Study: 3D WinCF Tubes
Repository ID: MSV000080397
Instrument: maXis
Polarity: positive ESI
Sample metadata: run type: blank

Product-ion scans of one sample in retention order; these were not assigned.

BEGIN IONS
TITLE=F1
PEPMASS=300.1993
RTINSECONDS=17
61.0377 83
81.0673 104
98.9748 78
99.0422 307
102.0881 474
115.0376 279
121.0657 84
123.1137 473
124.1162 77
126.0515 205
136.0718 78
140.1434 195
143.0937 418
144.0716 135
145.0481 328
156.0996 79
157.0224 77
159.0625 377
164.0261 79
165.1022 79
169.0938 200
176.0922 122
179.0686 79
184.1649 104
193.1370 152
202.1067 999
203.1075 239
216.1210 519
217.1212 185
222.1272 173
227.1348 124
242.1400 74
245.1481 227
255.1299 79
285.1797 73
298.2009 104
END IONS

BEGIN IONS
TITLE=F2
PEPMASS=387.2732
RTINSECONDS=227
97.0992 130
118.0879 174
120.0771 108
124.9349 114
125.9837 132
143.0975 141
145.0469 103
165.9848 58
177.0159 58
178.1164 232
184.1371 134
203.0271 103
205.1300 999
205.1580 122
205.8922 81
206.1331 116
216.1219 93
224.1438 141
240.9374 118
246.1552 136
248.0801 124
264.9968 77
268.9756 122
285.1700 74
286.1784 77
286.9120 79
292.9570 118
305.0800 83
324.2207 110
325.2237 62
339.9261 105
346.9437 54
END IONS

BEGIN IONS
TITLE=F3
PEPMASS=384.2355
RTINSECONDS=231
62.0452 80
89.0555 71
106.0690 67
127.0367 73
131.0698 86
138.0889 116
139.0436 107
156.1361 351
157.1365 86
173.9271 71
176.1019 78
176.9444 104
178.1224 158
183.1496 999
184.1484 195
194.1170 78
200.0356 80
201.0688 78
204.0762 80
205.0002 118
205.1312 593
213.0613 96
221.0237 80
221.9852 96
223.1388 100
224.1287 82
237.1079 73
247.0946 69
258.1521 98
259.0183 120
274.9217 80
310.9265 144
314.2019 93
331.2122 67
342.0254 106
361.1482 104
END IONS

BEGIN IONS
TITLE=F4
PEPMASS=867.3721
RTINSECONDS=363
453.1693 999
454.1708 274
455.1697 103
END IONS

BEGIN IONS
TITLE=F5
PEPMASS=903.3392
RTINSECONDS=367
119.0842 80
136.0781 94
225.0017 91
313.2692 67
367.1418 59
367.2256 61
415.2134 135
416.2144 64
437.1919 177
438.1893 83
439.1885 83
453.1624 67
455.1824 88
469.2206 67
470.3451 59
471.1703 80
475.1641 67
476.2090 78
484.1884 72
487.2362 103
489.1376 999
490.1406 355
491.1293 191
491.1890 69
491.2435 64
492.1324 163
492.2397 66
494.1291 67
499.1570 91
507.1511 210
512.1328 73
531.1547 88
628.5404 66
657.0464 73
867.3596 92
868.3727 66
END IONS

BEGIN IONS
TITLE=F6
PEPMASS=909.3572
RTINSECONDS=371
124.9906 130
217.1373 76
283.0364 84
298.0418 78
415.2257 78
436.9255 76
437.1950 999
437.3494 100
438.2001 471
439.1921 112
453.1682 108
454.1611 82
454.2289 119
456.5450 85
471.1993 135
490.1444 85
490.1914 112
491.1317 343
492.1380 110
493.0827 80
493.1357 96
493.3476 87
495.1521 281
496.1499 80
497.1512 199
497.2387 101
498.4115 100
499.1717 144
500.1693 112
612.2745 84
628.1003 101
628.1899 85
653.2608 89
751.1071 82
817.3236 101
868.3849 84
END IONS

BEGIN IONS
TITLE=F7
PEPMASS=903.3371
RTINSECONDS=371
115.1470 88
233.0426 90
291.0720 131
303.1389 74
352.6954 125
415.2177 103
425.2745 90
437.1940 243
438.2084 97
454.1781 86
458.1859 84
472.1768 105
478.3371 84
487.3174 111
489.1374 999
490.1411 247
491.1370 396
492.1380 175
493.1470 84
507.1574 179
509.1370 88
539.1240 92
577.5061 90
617.2079 119
619.1304 84
623.0093 121
654.7966 76
703.2881 76
707.0992 86
717.3643 76
717.8223 86
741.2519 86
781.2023 76
804.0854 76
806.0989 80
900.1555 86
END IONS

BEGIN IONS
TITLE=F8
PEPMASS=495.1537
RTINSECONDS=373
104.0986 133
111.0459 177
123.0777 119
162.0744 115
202.1078 102
209.0878 82
209.1309 106
211.0729 80
214.9780 84
233.1913 84
255.0287 108
261.1055 170
269.0670 73
285.1807 97
297.0200 99
303.0281 73
303.1216 86
335.1494 86
335.9906 124
336.9021 110
365.0805 124
375.1571 99
384.1699 133
393.2779 88
407.1841 113
423.1782 95
426.8048 115
427.2608 102
437.1955 999
437.2703 150
438.2026 239
439.2088 93
440.9025 60
461.1988 104
END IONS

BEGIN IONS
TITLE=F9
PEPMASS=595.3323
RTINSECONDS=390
104.9991 110
139.8608 100
140.0771 90
144.0647 106
152.0068 98
165.1230 100
178.1047 118
237.1971 92
270.1246 100
279.0907 224
281.0501 110
293.1649 112
315.1839 114
317.1393 262
318.1447 88
323.1558 90
325.2705 86
335.1534 999
336.1570 180
337.1628 126
353.1643 522
354.1695 172
355.1750 84
362.9984 98
386.0074 112
451.2198 196
452.2159 156
484.2025 88
506.1901 110
516.2440 86
539.2612 162
540.2712 128
559.7034 114
560.1690 106
580.2802 98
595.3260 210
END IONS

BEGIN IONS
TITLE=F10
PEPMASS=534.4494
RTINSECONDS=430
98.0713 118
101.0664 111
110.0655 111
125.9636 132
135.0782 85
159.0016 89
162.0440 87
192.1364 89
204.1843 97
213.1601 95
215.1849 107
216.1161 89
234.0358 103
237.1112 95
238.1469 122
241.1565 103
242.2854 999
243.2879 209
246.1208 91
258.9385 113
262.9169 97
282.0505 136
286.9254 85
293.1671 99
296.9513 93
302.1255 91
305.1737 83
340.3183 83
360.8652 113
390.2835 105
412.8390 85
444.8177 115
466.3142 107
469.1429 89
471.2680 85
497.7945 109
END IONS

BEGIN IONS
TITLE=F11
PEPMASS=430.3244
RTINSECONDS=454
57.9119 284
95.0862 237
103.0364 325
115.0722 254
131.0835 378
136.9304 307
143.9930 272
169.0153 390
170.0299 254
184.0722 278
198.9575 302
203.1771 260
207.1661 361
237.1478 302
238.9634 284
241.0699 278
241.1224 402
261.1325 319
295.1927 231
313.1985 254
335.1927 231
347.1841 142
366.9778 248
370.8109 248
371.1580 355
419.2449 201
424.6715 195
430.3243 999
END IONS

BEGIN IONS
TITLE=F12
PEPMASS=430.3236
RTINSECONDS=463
74.0627 409
79.0842 259
93.0675 267
104.1087 362
155.0535 346
162.9436 354
178.0277 354
190.0974 543
202.1104 370
207.1320 527
210.9573 322
227.1357 236
236.1175 511
247.1042 401
258.0374 307
295.1967 346
311.2950 755
312.3024 487
324.2422 346
341.8787 346
362.3206 425
387.1444 409
427.5154 275
428.0705 212
428.7411 307
430.3245 999
END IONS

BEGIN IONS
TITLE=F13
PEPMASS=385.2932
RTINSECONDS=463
95.0785 40
109.0418 67
109.0594 47
120.9806 44
121.0965 48
125.0660 47
127.1152 55
139.1094 45
145.0996 50
147.1203 48
148.1106 48
153.0549 47
162.0490 42
164.9288 35
177.1217 35
181.0461 58
194.0119 50
198.0950 42
209.1158 38
209.1480 37
210.1006 37
215.1382 35
237.1143 64
252.0754 48
255.1397 54
259.1305 38
304.9619 46
316.9211 40
322.9655 53
324.3275 203
325.2563 66
325.3313 135
326.3344 54
367.3322 42
368.3616 40
385.2928 999
END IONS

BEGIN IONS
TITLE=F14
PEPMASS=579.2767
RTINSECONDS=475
92.0558 99
109.0980 115
120.0858 227
146.8602 98
157.0974 109
177.0822 101
211.0873 90
213.8487 76
214.1540 79
219.1514 91
221.2368 95
227.1718 77
233.0244 80
233.1852 84
252.0956 104
265.2494 96
269.1029 106
278.2246 74
293.1682 82
337.2306 85
344.1909 99
376.3246 106
391.2976 96
392.9508 87
401.2295 110
408.1715 82
445.1870 82
447.2444 79
520.4028 88
521.3011 87
561.2689 96
562.2639 96
563.2547 80
576.4171 221
577.4120 99
579.2785 999
END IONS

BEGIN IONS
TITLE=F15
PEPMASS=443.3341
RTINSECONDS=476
125.1016 64
143.0880 57
149.1283 89
159.0166 77
162.1451 58
168.0373 74
173.0186 69
177.0608 56
182.0953 86
185.0988 78
191.1017 66
191.1264 72
207.0574 58
213.1368 74
215.1236 83
239.0925 57
242.2875 62
246.1457 73
253.9630 56
264.2044 66
278.0121 58
283.2434 60
301.2622 58
319.1223 66
321.1995 90
324.2527 72
337.2083 61
339.1421 62
340.3203 56
342.3307 60
357.2378 58
376.2355 85
388.9924 64
395.1404 64
439.4424 60
443.3333 999
END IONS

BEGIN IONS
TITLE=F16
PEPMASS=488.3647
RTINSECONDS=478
105.0273 83
105.0681 192
107.0436 81
149.0553 78
161.0937 101
163.0346 92
164.0795 87
168.0345 99
174.0475 91
175.0008 78
177.1082 102
179.0704 259
183.1239 81
189.1619 152
207.0599 89
225.0752 163
226.0760 150
227.0844 89
234.1023 79
235.1297 86
264.1233 94
293.1668 124
305.1575 112
317.0268 99
344.7952 102
362.0097 79
374.1642 78
398.3629 127
417.8983 107
427.2639 84
430.2934 89
459.9481 112
460.3958 96
471.3406 79
486.3162 92
488.3629 999
END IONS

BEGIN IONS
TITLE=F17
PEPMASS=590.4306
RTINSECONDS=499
86.0627 532
99.0779 586
109.0958 467
121.0243 852
140.0653 458
182.1303 421
183.0839 568
184.0698 532
201.0943 586
224.0961 605
229.1143 550
246.0242 486
249.0751 577
250.1414 596
282.2843 403
284.1443 467
302.9692 477
307.1006 669
325.2775 486
327.3365 421
340.2138 412
358.2682 421
362.1919 513
365.1069 431
380.3068 431
381.2144 495
400.2345 421
416.2036 999
443.2930 577
449.3402 614
474.3195 504
531.3816 421
550.3790 421
587.5424 440
588.3456 733
590.4313 852
END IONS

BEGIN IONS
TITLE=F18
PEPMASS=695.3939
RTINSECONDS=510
123.0867 92
141.0577 92
173.1315 70
184.0700 88
213.1112 93
278.1586 61
282.2881 85
291.0859 79
304.2374 74
313.2767 64
333.1550 85
333.2167 65
366.1605 65
369.3473 67
377.1701 72
377.7030 64
380.1640 70
387.1959 87
388.1548 74
397.1868 61
413.1873 80
454.2210 65
521.2246 82
540.4316 72
550.3519 77
552.5272 77
553.5369 65
578.4052 67
579.2900 77
601.5166 70
609.8281 88
635.4005 70
638.3301 77
639.4456 97
662.4699 80
695.3956 999
END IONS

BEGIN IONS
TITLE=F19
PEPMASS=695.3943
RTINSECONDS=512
124.0835 94
125.1286 82
141.1263 79
182.1683 75
184.0741 85
272.1183 80
291.1810 71
292.1180 85
303.1775 72
308.1193 69
355.1454 69
367.2836 96
376.3214 72
407.2089 90
426.7645 104
430.1055 94
447.2116 77
461.1529 66
489.2904 72
507.3095 63
551.3319 75
551.5140 93
552.5296 68
555.1846 60
565.3428 82
578.3893 94
578.5585 66
578.8693 69
583.2920 85
593.4802 71
619.4406 66
643.2213 74
692.3358 72
692.3805 102
692.4508 68
695.3928 999
END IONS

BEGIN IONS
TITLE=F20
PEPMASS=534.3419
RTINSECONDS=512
118.0838 108
119.0774 119
177.0878 130
177.1089 83
185.0801 88
199.1180 129
206.1523 103
213.0678 77
222.1133 211
224.0996 99
235.1507 97
248.0900 79
278.1683 86
278.1903 134
279.1648 99
304.1405 101
323.1664 107
329.0931 83
342.2581 84
348.2156 107
363.1744 118
364.1815 95
366.1492 162
378.3873 103
417.3232 108
419.3886 99
421.1083 92
422.2148 595
423.2166 184
424.2238 119
474.3293 81
476.8479 86
477.9250 107
478.2800 196
517.8132 84
534.3399 999
END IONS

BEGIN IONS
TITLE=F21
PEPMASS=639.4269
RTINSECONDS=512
95.0940 70
129.0771 82
179.0371 70
179.0743 67
184.0751 61
203.1830 83
210.0806 85
219.1739 999
219.2100 58
220.1751 193
221.1772 61
225.0942 88
243.2851 65
255.2192 73
262.1840 73
282.0540 75
292.1174 53
304.1538 65
309.2782 78
323.1980 73
325.2740 65
351.2260 61
366.2246 55
417.3468 72
421.2503 61
479.3679 64
486.7162 53
517.3509 61
527.3041 79
529.3057 75
543.5082 77
564.4016 53
578.3900 64
583.3642 243
584.3235 58
639.4257 294
END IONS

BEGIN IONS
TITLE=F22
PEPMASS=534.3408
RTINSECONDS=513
127.1108 66
132.0983 70
139.0743 72
168.0349 67
175.0038 47
175.1195 63
184.0697 80
193.0496 58
207.1006 75
207.1753 47
213.0790 71
215.0888 53
218.2019 56
219.1720 53
222.1336 83
239.1205 67
249.1239 62
251.1769 52
278.1682 52
284.1645 48
304.1884 63
305.1773 62
319.1759 72
363.1725 72
366.1509 155
377.2043 50
422.2112 244
423.2124 141
424.2174 59
466.3273 72
474.3327 92
475.3011 50
479.3462 53
517.4459 103
531.1274 48
534.3390 999
END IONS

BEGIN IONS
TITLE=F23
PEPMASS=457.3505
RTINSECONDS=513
71.9262 33
91.0496 96
119.0837 71
124.1142 85
125.1284 60
137.1074 73
161.1268 97
165.0872 64
165.9106 72
177.1721 85
179.1647 79
190.1714 78
198.0755 78
199.9712 47
203.1716 42
204.1787 83
213.0152 44
219.1778 62
229.1625 69
231.1397 111
243.1394 97
251.1989 55
252.2176 100
259.2407 80
261.2501 50
266.1177 65
320.0822 80
373.2614 55
379.8264 55
429.8162 42
437.3243 69
455.0977 40
457.3501 999
END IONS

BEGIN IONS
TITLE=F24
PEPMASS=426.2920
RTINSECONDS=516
53.9270 572
98.9809 822
111.1150 708
124.9905 271
133.0597 864
135.1129 572
151.0801 759
155.0733 510
163.0096 364
169.1551 562
173.1338 489
176.0177 458
179.0636 687
191.0634 354
202.1070 572
209.1194 395
211.1711 500
219.0277 624
223.0589 333
233.1548 551
255.9946 697
256.0201 468
285.2780 531
291.1465 687
292.2975 645
328.0835 500
343.1590 583
344.1724 479
368.3465 749
377.8106 302
380.2836 354
420.3613 728
422.8102 562
424.2703 468
426.2903 999
END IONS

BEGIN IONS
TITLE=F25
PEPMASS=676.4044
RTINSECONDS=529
68.0434 166
123.1133 157
146.0930 145
151.0576 131
166.0979 159
201.8284 145
207.1496 152
230.1208 150
231.1110 133
256.1701 126
261.1703 129
264.2698 129
267.1228 161
282.1146 133
292.3033 129
298.1864 150
306.1779 122
306.2101 131
307.1779 147
313.2769 119
326.1823 147
366.1958 204
438.4316 133
495.2858 180
527.2984 150
539.5219 122
551.3300 225
554.3512 122
556.3555 138
616.3847 269
617.3984 246
621.3691 126
643.3524 147
663.4544 126
674.4912 122
676.4052 999
END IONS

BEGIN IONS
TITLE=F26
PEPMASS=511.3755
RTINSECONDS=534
89.0568 60
101.0685 64
107.0491 62
118.0599 65
119.0482 64
121.0590 112
147.0510 63
147.1155 201
148.1192 62
149.0582 101
157.1033 73
161.1319 65
163.1068 62
174.1266 144
175.1142 176
184.0686 62
193.1227 69
202.1222 563
203.1249 138
204.1328 82
205.1187 63
210.0734 107
215.2638 75
220.1320 294
221.1206 111
228.0835 66
230.1182 237
231.1187 82
248.0521 83
248.1282 999
249.1299 158
266.1373 372
267.1430 160
311.2180 60
322.2010 153
340.2172 63
END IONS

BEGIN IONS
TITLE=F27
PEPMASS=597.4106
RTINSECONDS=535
49.9785 48
91.0534 50
102.0695 50
107.0480 76
117.0684 55
123.0403 50
150.1250 131
159.1170 51
163.1112 53
173.0572 86
173.1369 54
175.0985 54
201.1291 73
202.1303 51
228.1378 323
246.1481 522
247.1380 118
248.1484 49
255.1081 51
256.1347 108
257.1363 70
266.1385 52
274.1445 305
275.1502 99
292.1535 999
293.1595 307
310.1664 100
311.1605 76
334.1677 83
348.2178 172
349.2141 59
350.2135 49
366.2305 132
367.2249 130
370.1954 59
431.2970 63
END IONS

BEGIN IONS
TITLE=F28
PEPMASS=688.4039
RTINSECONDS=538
123.1152 134
127.0368 134
184.0750 293
189.1174 132
193.1434 184
227.1446 121
233.1153 142
238.1316 153
279.2366 117
282.1455 115
293.1816 142
300.1678 130
318.1702 197
319.1689 142
338.1802 126
347.2066 117
362.3016 165
379.1833 159
379.2386 132
384.3880 132
393.2588 124
495.2122 124
529.6440 130
546.3803 199
567.6219 155
568.3637 295
571.3076 128
573.3715 140
607.4282 124
608.4281 117
628.3776 247
629.4055 193
631.4022 119
685.4314 815
686.4355 482
688.4012 999
END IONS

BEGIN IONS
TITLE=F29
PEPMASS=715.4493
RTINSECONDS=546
83.0775 104
84.0788 133
86.0904 114
119.0818 368
165.0334 131
184.0722 999
186.1169 117
193.0992 110
204.0934 104
226.1272 112
259.1753 104
265.1229 117
276.1724 123
279.1137 129
282.2852 119
295.1137 127
301.1558 104
305.2188 112
308.3000 227
335.1636 129
338.1270 117
375.2724 131
397.2653 133
419.2532 117
444.2952 108
465.3274 106
478.3498 129
546.3509 204
573.4932 119
575.5082 150
577.5204 208
578.5179 235
593.5804 108
633.4686 133
656.4350 129
715.4591 185
END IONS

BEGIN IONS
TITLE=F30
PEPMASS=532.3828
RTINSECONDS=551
121.0637 130
122.0697 122
137.0574 120
139.0757 122
140.0770 132
147.0408 122
147.0818 165
149.0563 157
151.0721 120
153.0525 103
165.0524 112
167.0662 266
170.0896 114
175.0379 107
176.0651 103
193.0481 394
195.0632 159
202.1249 112
205.1768 120
209.0847 138
211.0606 316
213.0757 999
214.0803 116
216.1307 111
221.1214 111
222.0446 124
229.0700 171
253.0737 202
255.0921 116
255.2269 114
263.1279 196
264.1270 132
267.1205 155
289.1115 126
341.2026 142
379.2685 128
END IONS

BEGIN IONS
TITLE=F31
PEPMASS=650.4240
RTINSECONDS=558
101.0645 147
182.1116 127
183.0624 130
244.1757 140
264.2665 999
265.2688 134
273.1516 134
282.2770 336
283.2738 136
284.1488 147
285.0897 147
298.1549 130
311.3091 127
316.1563 169
334.1651 393
344.1742 215
350.1749 136
356.6935 134
370.1914 143
392.3402 127
396.2728 154
397.2654 127
407.2923 156
440.2932 158
456.2881 202
479.2808 156
568.4225 694
590.4070 759
590.5143 156
591.3470 237
591.4012 244
592.3464 134
592.4072 222
637.3000 132
647.4437 171
650.4257 869
END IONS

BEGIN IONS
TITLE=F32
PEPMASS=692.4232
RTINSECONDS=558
96.0736 201
103.0546 329
123.1108 197
166.1001 226
184.0699 465
185.0716 222
206.1290 185
207.0691 210
255.2255 201
261.1344 234
279.1171 201
291.1566 267
303.2150 247
313.1966 247
318.2220 197
321.1891 181
349.2134 222
350.1762 353
353.2480 197
372.1944 243
378.2164 197
492.4030 185
504.2328 201
505.3404 321
530.4175 206
531.3519 214
551.4895 247
627.4426 210
634.1725 193
636.4121 218
687.2181 181
689.3876 185
689.4223 255
690.4506 251
690.6616 210
692.4207 999
END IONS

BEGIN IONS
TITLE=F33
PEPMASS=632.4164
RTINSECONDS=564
187.0738 140
205.0846 194
209.0829 180
211.0946 104
214.1572 130
223.0960 327
233.0814 345
234.0856 97
234.1496 116
251.0915 999
252.1018 153
252.1517 101
261.1492 136
262.1476 191
263.1883 98
269.1015 574
270.1057 130
290.1379 116
291.1470 105
293.1686 110
306.1683 127
307.1562 162
325.1664 189
377.1895 142
437.2870 108
460.2713 140
516.3317 154
518.2755 115
569.4158 143
572.3942 154
573.3995 211
575.3539 286
575.4338 95
576.3563 157
630.3956 199
632.4128 685
END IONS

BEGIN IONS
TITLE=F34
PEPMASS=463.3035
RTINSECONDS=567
109.0667 118
113.0574 80
114.0870 121
124.9926 108
151.1499 71
157.0498 85
170.1309 121
183.0514 95
189.1637 85
192.9057 85
196.1328 115
205.1254 118
207.0745 66
208.1772 100
218.1604 86
237.1568 88
253.1114 81
253.1715 65
258.1743 68
281.0562 80
299.0442 88
309.3232 95
328.1803 73
343.1548 120
348.9344 80
351.1743 296
351.2516 83
352.1787 121
352.2246 93
391.2733 66
398.7838 70
400.2022 66
442.4308 61
460.3164 153
461.3234 143
463.3032 999
END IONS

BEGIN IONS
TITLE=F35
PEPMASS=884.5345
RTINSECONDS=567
105.1068 80
109.0999 70
184.0746 64
226.0373 70
252.0846 88
274.2760 77
283.0199 223
289.9974 93
305.9815 184
306.9767 117
323.1081 66
410.2014 67
416.1125 101
416.1791 107
417.1735 100
461.2666 75
472.2384 64
527.2869 106
528.3013 99
529.2965 111
565.2295 69
570.2432 81
583.2708 67
584.3641 118
585.3898 77
593.4734 67
603.5299 111
604.5309 155
605.5502 81
606.5458 95
733.4132 66
821.5443 68
869.3091 77
877.6808 162
882.4952 114
884.5339 999
END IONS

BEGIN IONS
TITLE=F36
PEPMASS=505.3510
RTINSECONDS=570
89.9130 109
95.0803 78
131.1106 108
143.0830 98
175.1454 79
177.0897 71
184.0720 71
240.9925 62
243.1109 71
251.7973 67
269.1120 93
279.0535 92
279.0850 84
281.1027 85
291.2443 60
322.1260 73
333.0921 97
371.1475 67
391.2039 211
392.2370 60
393.2228 215
394.2356 73
395.2308 74
397.2686 78
415.2288 57
419.2322 79
443.3508 57
443.3842 57
463.3457 108
486.3425 70
491.4145 79
500.4137 82
501.4014 73
503.3260 127
503.4108 71
505.3507 999
END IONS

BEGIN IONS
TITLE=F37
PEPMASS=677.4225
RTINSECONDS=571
111.0751 89
140.0745 104
179.1725 102
208.1027 92
219.1422 89
235.0646 87
263.0852 114
263.2455 92
273.1247 90
279.0850 119
279.2895 86
292.1509 90
292.3153 101
351.1378 93
439.1995 116
451.2125 89
457.2581 96
468.3334 123
495.2622 311
505.2749 545
506.2833 134
535.4647 108
547.3885 90
548.4028 191
551.3282 619
552.3375 129
607.3931 346
608.3859 231
617.4031 176
619.3993 96
663.4561 449
664.4484 167
674.4144 92
674.4572 125
675.4050 122
677.4250 999
END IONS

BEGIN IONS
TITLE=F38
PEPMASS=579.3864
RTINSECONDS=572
68.9893 110
103.0363 137
110.0529 106
123.1151 127
133.1420 101
147.0310 139
154.0450 101
196.0632 110
210.1120 205
228.1402 112
238.1053 999
242.1482 110
256.1161 207
257.1374 118
257.1629 103
261.1116 118
274.1437 150
282.2773 101
292.1476 99
301.1758 131
302.1390 103
310.3134 131
322.1620 110
326.3212 116
353.1288 120
391.1712 108
447.0630 99
465.2465 256
466.2583 110
467.2630 148
471.3064 120
536.3896 99
577.0705 114
577.3662 188
577.5271 114
579.3914 289
END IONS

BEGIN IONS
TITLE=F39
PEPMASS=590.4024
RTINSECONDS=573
117.0920 87
121.0484 60
174.8855 65
177.0846 78
181.0508 88
181.0856 126
182.0529 70
191.0634 58
194.1255 63
215.1646 64
219.0925 62
222.1099 142
231.0967 58
264.2672 71
278.1748 71
280.1543 66
284.1946 65
294.1662 76
310.3132 79
322.1731 59
327.3375 126
346.2740 58
353.2069 65
365.1260 79
366.1581 270
391.2857 63
422.2150 139
427.3100 63
478.2759 316
478.3304 68
479.2629 236
510.0658 82
531.3748 98
561.9485 72
587.5460 90
590.4030 999
END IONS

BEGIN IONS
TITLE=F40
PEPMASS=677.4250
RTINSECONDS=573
83.0449 93
205.0830 89
208.1059 99
247.1355 97
249.1113 96
257.0166 87
261.0773 99
262.0797 93
279.0826 179
291.1295 159
292.1581 123
297.0979 149
319.2967 92
319.8475 95
320.1461 89
439.2028 119
495.2610 264
496.2645 100
505.2780 380
505.3360 115
506.2812 125
548.3853 112
551.3268 205
552.3270 123
562.3352 115
565.5402 92
567.3475 90
607.3916 345
617.3976 123
619.3986 129
663.4476 175
664.4513 133
674.4644 277
675.4583 222
675.5992 119
677.4227 999
END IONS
